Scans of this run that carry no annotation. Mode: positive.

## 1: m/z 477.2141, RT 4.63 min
159.0799 ... 21; 213.1651 ... 30; 215.1427 ... 72; 223.0519 ... 116; 243.1747 ... 25; 271.2052 ... 130; 279.1143 ... 193; 305.0352 ... 127; 335.1776 ... 411; 361.0959 ... 274; 417.1590 ... 999; 477.2183 ... 68

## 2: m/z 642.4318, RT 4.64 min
456.1271 ... 21; 511.1880 ... 30; 512.1920 ... 90; 513.1968 ... 107; 568.2568 ... 49; 569.2585 ... 117; 624.3239 ... 35; 625.3214 ... 999; 625.4105 ... 27; 642.4286 ... 27

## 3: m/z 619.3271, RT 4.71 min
264.2635 ... 132; 265.0970 ... 796; 337.1610 ... 299; 431.1391 ... 507; 478.4635 ... 178; 509.1762 ... 735; 565.2519 ... 581; 601.4620 ... 999; 602.3069 ... 400

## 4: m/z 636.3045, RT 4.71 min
175.1473 ... 39; 265.1044 ... 43; 337.1477 ... 120; 337.1662 ... 73; 509.1906 ... 199; 563.2277 ... 42; 565.2368 ... 63; 589.2916 ... 96; 619.2924 ... 999; 619.3334 ... 55; 621.2714 ... 77; 621.3101 ... 409; 636.3072 ... 243

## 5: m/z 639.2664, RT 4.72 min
223.0519 ... 48; 272.2096 ... 51; 279.1149 ... 59; 280.1183 ... 48; 335.1780 ... 69; 336.1817 ... 85; 453.1226 ... 66; 454.1266 ... 90; 509.1851 ... 155; 510.1879 ... 227; 565.2477 ... 88; 566.2498 ... 308; 621.3105 ... 75; 622.3115 ... 999

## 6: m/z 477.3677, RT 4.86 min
59.0628 ... 237; 223.0507 ... 33; 250.1749 ... 22; 271.2038 ... 29; 279.1170 ... 43; 305.0356 ... 31; 335.1761 ... 78; 361.0974 ... 52; 394.2044 ... 26; 394.2460 ... 18; 417.1605 ... 185; 445.3669 ... 76; 460.2876 ... 41; 477.3739 ... 999

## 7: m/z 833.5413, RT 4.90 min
219.1746 ... 159; 380.1815 ... 37; 413.2683 ... 17; 414.2708 ... 24; 441.2959 ... 19; 542.2905 ... 68; 598.3480 ... 80; 648.3173 ... 18; 704.3815 ... 38; 742.4418 ... 20; 760.4525 ... 100; 770.5136 ... 37; 816.5157 ... 332; 833.5411 ... 999

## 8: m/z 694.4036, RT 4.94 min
74.0984 ... 81; 483.4083 ... 32; 579.5352 ... 780; 621.3145 ... 22; 635.4852 ... 18; 677.5126 ... 16; 694.3998 ... 999

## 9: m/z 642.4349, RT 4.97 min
105.0713 ... 116; 119.0844 ... 51; 239.2348 ... 34; 385.2962 ... 184; 505.3280 ... 24; 505.3575 ... 24; 513.1960 ... 25; 601.4349 ... 190; 607.4788 ... 62; 625.3039 ... 45; 625.3474 ... 90; 625.4070 ... 999; 642.4384 ... 696

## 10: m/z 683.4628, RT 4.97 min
59.0623 ... 53; 413.2664 ... 30; 511.1864 ... 30; 566.2765 ... 22; 567.2551 ... 60; 601.1548 ... 16; 610.2798 ... 33; 621.3273 ... 23; 622.3087 ... 37; 623.3139 ... 291; 623.4709 ... 26; 624.4731 ... 42; 666.3389 ... 20; 683.4609 ... 999

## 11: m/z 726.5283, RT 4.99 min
88.1136 ... 193; 184.0731 ... 899; 185.0752 ... 103; 335.1283 ... 100; 336.1286 ... 64; 414.2740 ... 72; 514.4503 ... 35; 514.4612 ... 65; 638.4524 ... 252; 644.3071 ... 39; 685.2091 ... 78; 685.2369 ... 212; 697.5248 ... 999; 698.5352 ... 39

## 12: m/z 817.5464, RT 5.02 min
163.1114 ... 43; 179.1062 ... 74; 219.1743 ... 217; 364.1877 ... 43; 470.2287 ... 111; 526.2930 ... 110; 576.2675 ... 43; 582.3542 ... 53; 632.3328 ... 123; 688.3936 ... 479; 713.4915 ... 34; 744.4534 ... 259; 800.5212 ... 184; 817.5464 ... 999

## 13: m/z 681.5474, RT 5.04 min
279.1108 ... 9; 453.1302 ... 12; 468.4734 ... 22; 474.4699 ... 21; 498.4855 ... 138; 509.1869 ... 26; 565.2484 ... 31; 621.3126 ... 105; 622.4778 ... 370; 639.3239 ... 12; 681.5499 ... 999

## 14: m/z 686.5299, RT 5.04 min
184.0739 ... 307; 514.4600 ... 217; 638.4536 ... 385; 675.5439 ... 999; 676.5469 ... 23; 686.5346 ... 189

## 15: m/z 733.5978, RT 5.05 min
184.0735 ... 270; 675.5435 ... 999; 733.5963 ... 175

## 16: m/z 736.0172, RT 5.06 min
184.0743 ... 229; 185.0761 ... 66; 514.4594 ... 161; 638.4498 ... 220; 675.5382 ... 218; 676.4706 ... 78; 677.5512 ... 866; 697.5236 ... 648; 698.5224 ... 235; 698.5426 ... 138; 705.5049 ... 114; 706.0104 ... 416; 715.4424 ... 64; 736.0250 ... 999

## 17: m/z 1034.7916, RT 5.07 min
514.4604 ... 48; 638.4507 ... 188; 697.5261 ... 999; 698.5325 ... 25; 1034.7924 ... 624

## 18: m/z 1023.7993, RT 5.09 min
184.0732 ... 104; 262.2541 ... 26; 514.4605 ... 41; 518.4942 ... 78; 519.4966 ... 155; 537.5032 ... 39; 638.4485 ... 124; 675.5433 ... 724; 681.5540 ... 25; 697.5258 ... 999; 698.5286 ... 49; 843.6071 ... 54; 1005.6536 ... 285; 1023.7999 ... 505

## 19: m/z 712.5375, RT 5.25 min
184.0734 ... 310; 523.4728 ... 24; 529.4726 ... 35; 540.4736 ... 218; 653.4750 ... 84; 664.4674 ... 343; 665.4777 ... 24; 683.5513 ... 28; 695.5101 ... 37; 701.5570 ... 999; 712.5433 ... 871

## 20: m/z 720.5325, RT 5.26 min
100.1139 ... 14; 184.0729 ... 57; 185.0772 ... 10; 280.2685 ... 9; 313.1433 ... 12; 461.7908 ... 11; 500.4776 ... 49; 518.4929 ... 51; 540.4983 ... 8; 621.3476 ... 260; 680.4325 ... 10; 690.9974 ... 45; 718.2277 ... 8; 720.5328 ... 999

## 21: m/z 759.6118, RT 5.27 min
184.0733 ... 236; 701.5602 ... 999; 759.6075 ... 257

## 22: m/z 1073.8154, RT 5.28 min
540.4776 ... 35; 664.4708 ... 131; 723.5433 ... 999; 724.5474 ... 70; 1073.8131 ... 767

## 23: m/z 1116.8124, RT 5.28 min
664.4528 ... 119; 665.4815 ... 60; 702.5519 ... 54; 723.5455 ... 805; 724.5373 ... 345; 724.5728 ... 33; 725.5408 ... 60; 725.5610 ... 25; 726.4816 ... 36; 726.5054 ... 201; 794.5418 ... 34; 808.5372 ... 52; 1086.7668 ... 30; 1116.8049 ... 999

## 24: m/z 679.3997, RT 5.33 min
59.0628 ... 56; 184.0731 ... 176; 185.0757 ... 54; 186.0770 ... 18; 621.3466 ... 50; 661.5641 ... 6; 679.3935 ... 999

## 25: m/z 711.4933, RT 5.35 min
59.0636 ... 50; 528.4745 ... 100; 652.4667 ... 168; 709.2242 ... 7; 711.5024 ... 999

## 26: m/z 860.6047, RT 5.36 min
262.2518 ... 68; 264.2686 ... 32; 413.2643 ... 45; 414.2697 ... 42; 470.3295 ... 25; 500.4852 ... 52; 518.4936 ... 381; 536.5032 ... 82; 599.4942 ... 50; 600.5061 ... 228; 800.5156 ... 42; 802.5347 ... 27; 842.6006 ... 446; 860.6039 ... 999

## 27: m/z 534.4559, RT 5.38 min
88.1122 ... 776; 111.1155 ... 20; 143.1161 ... 23; 144.1149 ... 34; 369.0022 ... 18; 397.0510 ... 66; 409.0649 ... 39; 427.0919 ... 20; 439.1191 ... 120; 457.2952 ... 41; 517.3452 ... 32; 517.4174 ... 43; 517.4656 ... 43; 534.4484 ... 999

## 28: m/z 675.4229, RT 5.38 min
184.0729 ... 185; 657.5142 ... 8; 657.5565 ... 10; 675.4230 ... 999

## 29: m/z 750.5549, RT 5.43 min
184.0740 ... 31; 566.4915 ... 33; 567.4918 ... 108; 690.4656 ... 12; 691.4867 ... 188; 691.5548 ... 22; 692.5153 ... 22; 692.5585 ... 84; 711.5403 ... 14; 712.5540 ... 21; 719.5282 ... 20; 720.0206 ... 13; 720.5341 ... 24; 750.5585 ... 999

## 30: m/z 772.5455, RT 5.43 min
184.0730 ... 122; 529.4820 ... 8; 653.4661 ... 19; 689.5664 ... 7; 711.5334 ... 11; 712.5429 ... 122; 713.4748 ... 7; 749.5522 ... 6; 754.5415 ... 9; 772.5474 ... 999

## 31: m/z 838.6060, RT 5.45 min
184.0736 ... 103; 753.5272 ... 62; 755.5348 ... 22; 780.5520 ... 999; 838.6029 ... 321

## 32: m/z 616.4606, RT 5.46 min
104.1082 ... 12; 555.6049 ... 7; 557.1718 ... 30; 557.3929 ... 318; 616.4650 ... 999

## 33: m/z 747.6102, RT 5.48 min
184.0730 ... 319; 491.3599 ... 6; 569.4547 ... 8; 683.4880 ... 6; 689.5568 ... 133; 729.5914 ... 32; 730.5480 ... 19; 731.5463 ... 8; 741.5500 ... 21; 742.5572 ... 20; 747.5990 ... 999

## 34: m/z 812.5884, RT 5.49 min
184.0727 ... 117; 754.5368 ... 999; 812.5889 ... 338

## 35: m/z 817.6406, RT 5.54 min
179.1062 ... 44; 184.0718 ... 127; 219.1740 ... 94; 470.2285 ... 25; 688.3905 ... 23; 730.5374 ... 999; 800.5206 ... 86; 817.6436 ... 83

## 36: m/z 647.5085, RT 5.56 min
97.0780 ... 40; 250.2533 ... 93; 280.2655 ... 52; 488.4841 ... 383; 506.4943 ... 999; 586.4656 ... 46; 629.4973 ... 142; 647.5117 ... 997

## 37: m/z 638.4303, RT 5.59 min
88.1137 ... 284; 223.0519 ... 10; 279.1142 ... 9; 335.1804 ... 14; 453.1255 ... 21; 509.1882 ... 84; 565.2486 ... 57; 621.3110 ... 395; 638.4348 ... 999

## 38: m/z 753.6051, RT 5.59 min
146.9825 ... 57; 184.0731 ... 999; 548.4722 ... 58; 569.4512 ... 55; 570.4537 ... 235; 666.5386 ... 46; 693.4630 ... 32; 694.4462 ... 351; 736.4537 ... 44

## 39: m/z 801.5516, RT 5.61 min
203.1423 ... 106; 219.1733 ... 999; 219.7930 ... 51; 220.0283 ... 59; 220.1436 ... 67; 220.2565 ... 27; 560.2727 ... 22; 566.3578 ... 32; 616.3357 ... 30; 672.3983 ... 38; 728.4619 ... 150; 784.5215 ... 450; 798.9897 ... 37; 801.5483 ... 559

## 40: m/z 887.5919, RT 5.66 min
102.1287 ... 12; 103.0883 ... 27; 104.0719 ... 29; 184.0730 ... 18; 619.4682 ... 16; 627.5355 ... 81; 743.4529 ... 20; 756.5535 ... 75; 800.5805 ... 62; 802.5334 ... 153; 804.5497 ... 11; 827.5511 ... 16; 846.4512 ... 92; 887.5942 ... 999

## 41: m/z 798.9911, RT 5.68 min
149.0211 ... 169; 167.0281 ... 60; 184.0699 ... 476; 391.2889 ... 999; 391.3112 ... 137; 496.3372 ... 51; 573.5045 ... 55; 595.4756 ... 225; 780.5577 ... 193; 795.5064 ... 65

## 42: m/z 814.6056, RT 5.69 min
184.0729 ... 112; 631.4667 ... 64; 755.4612 ... 77; 756.5530 ... 999; 814.6028 ... 164

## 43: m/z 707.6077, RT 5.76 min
184.0735 ... 999; 185.0767 ... 494; 186.0777 ... 548; 187.0810 ... 152; 188.0818 ... 28; 689.5748 ... 61

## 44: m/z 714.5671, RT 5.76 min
184.0735 ... 286; 542.4890 ... 186; 573.4863 ... 28; 666.4811 ... 304; 703.5723 ... 999; 704.5731 ... 62

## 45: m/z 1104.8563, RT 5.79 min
184.0739 ... 159; 666.4703 ... 113; 667.4980 ... 49; 703.5712 ... 999; 704.5724 ... 438; 725.5558 ... 896; 726.5537 ... 330; 780.5445 ... 116; 781.5576 ... 46; 782.5665 ... 110; 783.6000 ... 49; 802.5285 ... 100; 804.5403 ... 56; 806.5633 ... 37

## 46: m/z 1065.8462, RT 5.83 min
184.0704 ... 141; 666.4598 ... 46; 666.4790 ... 98; 703.5720 ... 999; 704.5712 ... 40; 706.5375 ... 54; 725.5607 ... 806; 726.5413 ... 167; 782.5723 ... 759; 783.5721 ... 71; 783.6116 ... 57; 804.5323 ... 72; 805.5675 ... 43; 1065.8483 ... 538

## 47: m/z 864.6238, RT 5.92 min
184.0727 ... 116; 522.5171 ... 30; 603.5336 ... 26; 604.5391 ... 174; 777.5845 ... 28; 806.5692 ... 999; 846.6231 ... 60; 864.6173 ... 463

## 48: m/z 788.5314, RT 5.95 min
184.0734 ... 382; 185.0767 ... 33; 577.5161 ... 34; 603.5342 ... 255; 647.5017 ... 241; 729.4908 ... 42; 729.5917 ... 68; 730.5928 ... 999

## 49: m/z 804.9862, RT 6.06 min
146.9837 ... 68; 184.0742 ... 889; 185.0763 ... 122; 621.4860 ... 999; 717.5936 ... 812; 745.4787 ... 847; 769.4840 ... 95; 770.4736 ... 93; 780.5557 ... 410; 781.5588 ... 373; 782.5718 ... 462; 783.5695 ... 749; 784.5771 ... 675; 785.5825 ... 344

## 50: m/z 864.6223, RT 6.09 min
184.0737 ... 92; 522.5247 ... 94; 540.5355 ... 218; 806.5687 ... 999; 864.6297 ... 449

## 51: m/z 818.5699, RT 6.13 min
184.0728 ... 216; 185.0814 ... 18; 717.5588 ... 19; 717.6055 ... 16; 758.5616 ... 27; 759.5579 ... 115; 759.5847 ... 28; 759.6191 ... 19; 760.5328 ... 98; 760.5764 ... 718; 782.5787 ... 34; 804.5421 ... 20; 818.5754 ... 999

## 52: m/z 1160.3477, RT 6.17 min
184.0708 ... 91; 575.5010 ... 25; 721.4779 ... 102; 758.5690 ... 604; 759.5766 ... 58; 780.5502 ... 999; 781.5512 ... 97; 782.5658 ... 334; 804.5491 ... 461; 1160.3424 ... 539

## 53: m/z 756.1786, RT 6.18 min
125.0021 ... 33; 184.0732 ... 999; 185.0749 ... 100; 186.0729 ... 21; 737.5982 ... 20

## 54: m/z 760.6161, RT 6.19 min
86.0979 ... 32; 125.0000 ... 78; 184.0723 ... 999; 185.0753 ... 578; 186.0772 ... 343; 497.3416 ... 26; 498.3459 ... 21; 758.1463 ... 111

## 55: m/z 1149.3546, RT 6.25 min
184.0714 ... 102; 692.5388 ... 54; 730.5815 ... 63; 758.5712 ... 473; 759.5673 ... 473; 768.5455 ... 114; 780.5652 ... 49; 781.5395 ... 98; 782.5458 ... 66; 782.5776 ... 197; 784.5867 ... 999; 785.5798 ... 202; 806.5490 ... 67; 1149.3412 ... 567

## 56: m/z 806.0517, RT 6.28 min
184.0737 ... 527; 185.0764 ... 58; 623.5027 ... 127; 747.4904 ... 152; 784.5823 ... 662; 785.5880 ... 999; 786.5866 ... 465; 806.0569 ... 47

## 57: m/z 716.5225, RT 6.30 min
184.0733 ... 115; 575.5018 ... 999; 716.5309 ... 559

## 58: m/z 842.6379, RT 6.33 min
184.0733 ... 113; 784.5828 ... 999; 842.6302 ... 309

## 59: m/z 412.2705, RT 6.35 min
86.0944 ... 103; 124.9991 ... 36; 162.9451 ... 45; 163.0122 ... 72; 166.0576 ... 33; 296.1919 ... 37; 319.1933 ... 258; 320.1924 ... 115; 321.2130 ... 53; 345.2107 ... 999; 345.2416 ... 32; 346.2133 ... 746; 395.3888 ... 34; 412.2735 ... 827

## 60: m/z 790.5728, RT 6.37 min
184.0728 ... 143; 605.5463 ... 8; 649.5177 ... 264; 784.5797 ... 8; 790.5703 ... 999

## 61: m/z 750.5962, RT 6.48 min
184.0726 ... 118; 280.2712 ... 52; 364.2598 ... 342; 365.2636 ... 473; 366.2651 ... 194; 385.2737 ... 497; 386.2765 ... 999; 387.2787 ... 806; 509.2870 ... 46; 510.2892 ... 57; 608.5098 ... 69; 609.5144 ... 639; 732.5251 ... 59; 743.5786 ... 46

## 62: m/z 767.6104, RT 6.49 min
125.0001 ... 24; 184.0739 ... 999; 185.0770 ... 186; 339.2915 ... 41; 340.2939 ... 42; 526.3278 ... 21; 527.3313 ... 37; 582.5432 ... 26; 625.5187 ... 56; 626.5222 ... 880; 765.1268 ... 29

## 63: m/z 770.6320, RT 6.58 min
184.0734 ... 999; 185.0764 ... 197; 186.0779 ... 79; 760.5842 ... 269; 761.5861 ... 601; 762.5896 ... 562; 763.5896 ... 212; 768.1447 ... 25

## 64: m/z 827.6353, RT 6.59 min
184.0736 ... 999; 185.0740 ... 68; 186.0812 ... 26; 744.5906 ... 300; 760.5468 ... 69; 767.5945 ... 222; 767.6148 ... 70; 769.5864 ... 605; 769.6171 ... 91; 810.6140 ... 161

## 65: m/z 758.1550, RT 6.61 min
124.9998 ... 29; 184.0733 ... 999; 185.0757 ... 48

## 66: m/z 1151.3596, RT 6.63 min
184.0724 ... 68; 599.4995 ... 35; 723.4923 ... 68; 760.5836 ... 869; 761.5816 ... 54; 782.5634 ... 999; 783.5726 ... 29; 1151.3622 ... 403

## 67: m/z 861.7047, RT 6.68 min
184.0731 ... 999; 185.0767 ... 98; 219.1745 ... 48; 760.5828 ... 805; 844.5497 ... 82

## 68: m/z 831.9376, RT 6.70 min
184.0732 ... 675; 185.0712 ... 56; 649.5203 ... 86; 744.5807 ... 69; 748.5801 ... 87; 773.5051 ... 53; 786.5956 ... 401; 787.6182 ... 67; 810.6002 ... 985; 810.6413 ... 50; 811.5999 ... 999; 812.5884 ... 85; 812.6144 ... 224; 820.6295 ... 55

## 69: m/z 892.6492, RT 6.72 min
184.0734 ... 85; 526.3310 ... 55; 550.5580 ... 106; 568.5593 ... 77; 568.5787 ... 21; 773.5090 ... 22; 794.6563 ... 49; 810.5828 ... 120; 832.5709 ... 34; 834.6042 ... 999; 834.6923 ... 22; 874.6412 ... 29; 875.6095 ... 23; 892.6576 ... 444

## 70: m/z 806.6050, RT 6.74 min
124.9986 ... 6; 184.0739 ... 201; 503.3335 ... 7; 506.3580 ... 7; 552.3425 ... 10; 719.5290 ... 7; 786.5979 ... 272; 806.5988 ... 999

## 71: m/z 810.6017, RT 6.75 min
86.0976 ... 12; 124.9997 ... 28; 184.0720 ... 246; 184.8579 ... 20; 184.9640 ... 12; 185.0647 ... 19; 185.1673 ... 14; 506.3603 ... 6; 524.3707 ... 23; 526.3290 ... 8; 808.0144 ... 66; 810.5967 ... 999

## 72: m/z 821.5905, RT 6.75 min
184.0733 ... 999; 185.0767 ... 131; 649.5150 ... 109; 773.5167 ... 123; 810.5985 ... 964; 811.6015 ... 126; 812.6066 ... 86; 813.6075 ... 83; 814.6049 ... 36

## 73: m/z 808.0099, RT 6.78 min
184.0735 ... 400; 185.0770 ... 40; 786.5975 ... 729; 787.6048 ... 999; 788.6061 ... 442

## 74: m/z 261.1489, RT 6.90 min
98.9761 ... 999; 99.9821 ... 328; 140.0050 ... 218; 141.0024 ... 268; 159.0323 ... 376; 159.9994 ... 52; 160.0356 ... 596

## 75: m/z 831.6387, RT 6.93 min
184.0733 ... 263; 185.0766 ... 47; 186.0759 ... 20; 506.3599 ... 36; 528.3464 ... 61; 603.5339 ... 409; 629.5578 ... 21; 648.5630 ... 27; 744.5743 ... 999; 772.5696 ... 24; 812.6106 ... 26

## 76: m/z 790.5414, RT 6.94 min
184.0730 ... 79; 185.0772 ... 17; 186.0784 ... 15; 605.5488 ... 301; 610.5714 ... 17; 627.5344 ... 18; 628.5851 ... 36; 649.5176 ... 118; 709.5109 ... 15; 746.6058 ... 135; 747.4921 ... 63; 768.5864 ... 119; 775.5219 ... 13; 790.5410 ... 999

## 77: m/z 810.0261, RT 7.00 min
124.9998 ... 46; 184.0736 ... 999; 185.0773 ... 46; 626.5095 ... 45; 626.5358 ... 35; 750.4981 ... 68; 750.5374 ... 53; 782.6038 ... 34; 784.5900 ... 143; 786.5925 ... 58; 787.5955 ... 46; 789.6033 ... 52; 807.0472 ... 31; 807.5184 ... 35

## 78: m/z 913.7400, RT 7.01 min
184.0741 ... 69; 812.6147 ... 999; 813.6156 ... 48; 814.6122 ... 28

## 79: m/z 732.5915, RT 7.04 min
184.0733 ... 169; 591.5334 ... 361; 732.5844 ... 999

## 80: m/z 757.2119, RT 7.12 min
184.0737 ... 444; 269.2357 ... 33; 614.5539 ... 303; 614.5866 ... 88; 615.5583 ... 375; 616.5647 ... 999; 698.5344 ... 108

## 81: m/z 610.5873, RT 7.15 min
59.0631 ... 103; 311.2550 ... 139; 312.2639 ... 186; 313.2572 ... 77; 313.2693 ... 53; 337.2627 ... 140; 338.2711 ... 90; 339.2818 ... 174; 369.3508 ... 42; 573.4883 ... 52; 575.4971 ... 907; 593.5082 ... 132; 593.5298 ... 93; 610.5846 ... 999

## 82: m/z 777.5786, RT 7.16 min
184.0732 ... 331; 185.0725 ... 53; 307.3035 ... 72; 385.2746 ... 850; 386.2773 ... 999; 392.2942 ... 584; 393.2959 ... 418; 508.2795 ... 60; 509.2872 ... 90; 615.6104 ... 44; 635.5369 ... 77; 636.5380 ... 472; 759.5452 ... 95

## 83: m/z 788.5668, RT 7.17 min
86.0981 ... 46; 125.0002 ... 100; 184.0730 ... 999; 184.8574 ... 61; 184.9618 ... 57; 185.0689 ... 47; 185.1681 ... 51; 504.3452 ... 32; 506.3602 ... 25; 524.3718 ... 88; 605.5517 ... 30; 786.1002 ... 242

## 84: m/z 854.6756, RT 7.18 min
184.0733 ... 117; 362.2698 ... 22; 612.5388 ... 20; 753.5652 ... 131; 794.4898 ... 24; 794.6110 ... 52; 796.6193 ... 999; 854.6728 ... 681

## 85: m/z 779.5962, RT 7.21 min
361.2722 ... 80; 362.2769 ... 91; 387.2905 ... 414; 388.2936 ... 467; 389.3060 ... 94; 390.3098 ... 87; 392.2923 ... 206; 393.2953 ... 168; 418.3116 ... 60; 419.3126 ... 56; 579.5328 ... 61; 637.5587 ... 62; 638.5599 ... 999; 761.5671 ... 45

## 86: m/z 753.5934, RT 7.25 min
203.1793 ... 47; 269.2258 ... 37; 294.3153 ... 44; 307.3004 ... 49; 308.3037 ... 40; 361.2742 ... 887; 362.2778 ... 999; 392.2929 ... 677; 393.2968 ... 599; 484.2824 ... 79; 485.2860 ... 109; 611.5408 ... 50; 612.5436 ... 655; 735.5516 ... 104

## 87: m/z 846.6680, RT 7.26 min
184.0729 ... 635; 684.6368 ... 38; 759.5786 ... 49; 759.6288 ... 35; 787.5584 ... 42; 788.6136 ... 999

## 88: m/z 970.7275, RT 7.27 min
262.2513 ... 40; 264.2681 ... 51; 610.5938 ... 107; 628.6018 ... 703; 646.6113 ... 94; 790.6479 ... 45; 952.7046 ... 791; 970.7142 ... 999

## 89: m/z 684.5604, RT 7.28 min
285.2332 ... 23; 295.2464 ... 21; 313.2571 ... 79; 337.2743 ... 241; 339.2934 ... 34; 387.2801 ... 33; 387.2962 ... 88; 624.3253 ... 74; 625.3453 ... 36; 643.2952 ... 206; 649.5161 ... 184; 649.5601 ... 27; 667.5282 ... 367; 684.5557 ... 999

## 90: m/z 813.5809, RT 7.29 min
124.9994 ... 26; 184.0732 ... 999; 185.0764 ... 362; 186.0781 ... 126; 795.6603 ... 88; 811.0744 ... 36; 813.5875 ... 20

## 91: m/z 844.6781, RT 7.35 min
184.0733 ... 260; 639.5688 ... 38; 659.5871 ... 44; 659.6135 ... 34; 661.5551 ... 118; 784.5172 ... 98; 785.5446 ... 589; 786.5957 ... 999; 788.6184 ... 535; 800.6697 ... 25; 814.6354 ... 30

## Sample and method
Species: Homo sapiens
Clinical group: healthy control
Method: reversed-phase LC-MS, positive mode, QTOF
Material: plasma
Treatment: rest
Project: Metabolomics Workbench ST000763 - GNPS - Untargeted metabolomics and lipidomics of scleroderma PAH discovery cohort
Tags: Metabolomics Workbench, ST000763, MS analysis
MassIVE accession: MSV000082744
